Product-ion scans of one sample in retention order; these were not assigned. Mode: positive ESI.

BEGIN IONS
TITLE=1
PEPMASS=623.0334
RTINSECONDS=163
331.955 25
393.971 37
413.978 24
415.976 23
455.989 26
475.995 24
477.991 38
540.008 76
558.018 31
623.031 100
END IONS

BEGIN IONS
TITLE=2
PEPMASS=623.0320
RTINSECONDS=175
289.942 21
331.955 26
393.970 38
413.978 26
455.989 27
475.994 31
477.991 39
540.007 75
558.015 31
623.031 100
END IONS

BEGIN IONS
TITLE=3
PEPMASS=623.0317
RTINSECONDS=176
331.955 27
393.970 35
413.976 20
415.971 18
455.988 22
475.995 28
477.989 37
540.006 67
558.016 24
623.031 100
END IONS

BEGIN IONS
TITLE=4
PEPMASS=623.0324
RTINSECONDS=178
331.954 27
351.959 25
393.971 50
413.978 22
455.988 33
475.994 27
477.991 50
540.006 78
558.017 33
623.032 100
END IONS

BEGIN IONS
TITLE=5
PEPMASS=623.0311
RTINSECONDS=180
331.955 25
393.972 39
413.977 22
415.975 23
455.986 22
475.995 36
477.990 42
540.007 67
558.018 31
623.031 100
END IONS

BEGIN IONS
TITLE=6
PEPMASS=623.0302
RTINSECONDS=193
331.955 26
393.970 35
413.976 26
415.973 21
455.987 32
475.997 24
477.991 45
540.007 75
558.018 30
623.033 100
END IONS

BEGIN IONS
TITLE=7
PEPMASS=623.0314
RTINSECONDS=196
331.954 25
351.959 24
393.970 37
413.978 24
455.986 27
475.996 29
477.990 40
540.008 68
558.018 24
623.032 100
END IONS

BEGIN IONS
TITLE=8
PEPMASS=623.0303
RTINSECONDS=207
331.955 24
351.961 23
393.971 40
413.976 24
455.988 27
475.994 31
477.990 40
540.007 83
558.014 23
623.031 100
END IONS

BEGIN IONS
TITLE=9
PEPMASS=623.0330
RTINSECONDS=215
331.954 27
393.970 44
413.977 27
415.970 15
455.988 28
475.996 26
477.990 41
540.005 66
558.018 25
623.031 100
END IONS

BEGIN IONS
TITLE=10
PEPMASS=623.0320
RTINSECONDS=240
289.943 21
331.954 29
393.971 40
415.972 27
455.986 24
475.995 25
477.988 47
540.007 74
558.018 24
623.030 100
END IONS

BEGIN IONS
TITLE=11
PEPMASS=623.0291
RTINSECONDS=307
331.954 32
351.961 23
393.972 40
413.977 22
455.986 33
475.992 31
477.991 36
540.006 70
558.015 25
623.031 100
END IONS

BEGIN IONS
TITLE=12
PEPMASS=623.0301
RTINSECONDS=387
289.943 21
331.955 36
393.971 41
413.977 29
455.988 31
475.993 34
477.990 36
540.006 91
558.014 29
623.031 100
END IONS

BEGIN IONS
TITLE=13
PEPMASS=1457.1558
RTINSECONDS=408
136.075 13
1451.487 18
1451.817 24
1452.149 34
1452.488 27
1452.814 28
1453.152 22
1457.158 100
END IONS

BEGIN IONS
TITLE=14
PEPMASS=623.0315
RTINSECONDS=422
331.956 28
393.972 38
455.989 27
475.993 34
477.990 41
540.004 96
558.016 26
623.033 100
END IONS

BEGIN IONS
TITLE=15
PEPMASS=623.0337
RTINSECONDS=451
331.953 21
393.968 30
413.976 27
415.972 21
455.984 32
475.994 22
477.991 35
540.007 67
558.017 24
623.031 100
END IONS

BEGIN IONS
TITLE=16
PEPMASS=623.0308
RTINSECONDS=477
289.942 24
331.952 34
393.970 40
413.976 21
415.972 27
475.994 24
477.988 45
540.005 87
558.017 28
623.030 100
END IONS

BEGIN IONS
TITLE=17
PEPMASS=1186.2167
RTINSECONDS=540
72.080 11
86.096 18
120.080 4
136.076 13
1186.220 100
END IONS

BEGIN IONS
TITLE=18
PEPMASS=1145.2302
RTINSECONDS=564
249.123 17
277.118 38
380.181 14
390.202 15
474.187 100
475.190 26
503.214 8
616.298 15
1108.554 8
1145.231 92
END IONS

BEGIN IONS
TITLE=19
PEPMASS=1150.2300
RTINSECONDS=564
249.123 21
277.118 41
380.181 32
390.202 17
474.187 100
475.190 25
1144.560 20
1144.899 18
1145.227 17
1150.227 46
END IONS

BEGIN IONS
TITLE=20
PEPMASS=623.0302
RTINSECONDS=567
331.954 32
393.970 36
413.976 21
415.973 20
455.989 30
475.995 28
477.990 37
540.007 65
558.018 24
623.031 100
END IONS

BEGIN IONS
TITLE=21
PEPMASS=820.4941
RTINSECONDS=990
184.073 100
185.076 5
196.073 3
277.179 16
278.182 3
351.215 2
617.475 8
618.480 3
818.594 3
820.494 14
END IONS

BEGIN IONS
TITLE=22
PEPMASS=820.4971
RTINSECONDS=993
184.074 100
185.077 5
277.181 29
278.184 5
341.306 4
351.218 4
617.479 15
618.483 5
635.488 4
820.497 25
END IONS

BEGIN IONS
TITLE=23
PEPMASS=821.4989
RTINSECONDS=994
137.060 16
184.074 100
231.174 6
249.185 10
277.180 44
278.184 8
341.306 5
617.478 6
802.485 8
821.498 9
END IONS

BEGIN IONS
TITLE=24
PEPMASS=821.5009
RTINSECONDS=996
137.060 16
184.074 100
231.175 7
249.186 13
277.180 53
278.185 8
341.306 6
617.478 7
802.485 8
821.500 10
END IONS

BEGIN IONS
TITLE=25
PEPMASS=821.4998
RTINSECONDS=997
184.074 100
185.077 5
249.185 4
277.180 39
278.183 7
341.306 6
351.217 4
617.477 17
618.483 7
821.499 13
END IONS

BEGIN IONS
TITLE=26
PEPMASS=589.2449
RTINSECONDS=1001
485.236 11
486.236 4
529.224 15
530.231 11
589.244 100
END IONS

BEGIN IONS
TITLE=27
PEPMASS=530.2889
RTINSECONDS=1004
103.039 9
157.049 7
236.151 7
389.268 37
390.271 9
471.255 9
500.219 21
505.259 12
515.245 100
516.250 23
END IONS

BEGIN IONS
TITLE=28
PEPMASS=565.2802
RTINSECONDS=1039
93.071 4
105.071 4
107.086 5
119.086 8
121.101 10
133.101 4
135.117 8
536.242 4
547.270 6
565.279 100
END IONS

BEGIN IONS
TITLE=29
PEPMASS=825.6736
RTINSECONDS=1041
175.112 5
184.074 47
185.077 5
191.107 36
192.111 4
395.332 22
396.335 6
413.342 100
414.345 26
822.632 4
END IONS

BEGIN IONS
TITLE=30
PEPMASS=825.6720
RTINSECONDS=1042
173.096 5
175.112 6
184.074 34
185.077 4
191.107 35
192.110 4
395.331 20
396.335 7
413.342 100
414.346 25
END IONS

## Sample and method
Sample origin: Orbicella faveolata
MS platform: impact II
Preparation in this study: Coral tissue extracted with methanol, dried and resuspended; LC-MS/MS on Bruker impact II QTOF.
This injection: setting: ECA; health: healthy (SCTLD absent); time: Winter; treatment: amoxicillin; material: coral tissue extract
Project: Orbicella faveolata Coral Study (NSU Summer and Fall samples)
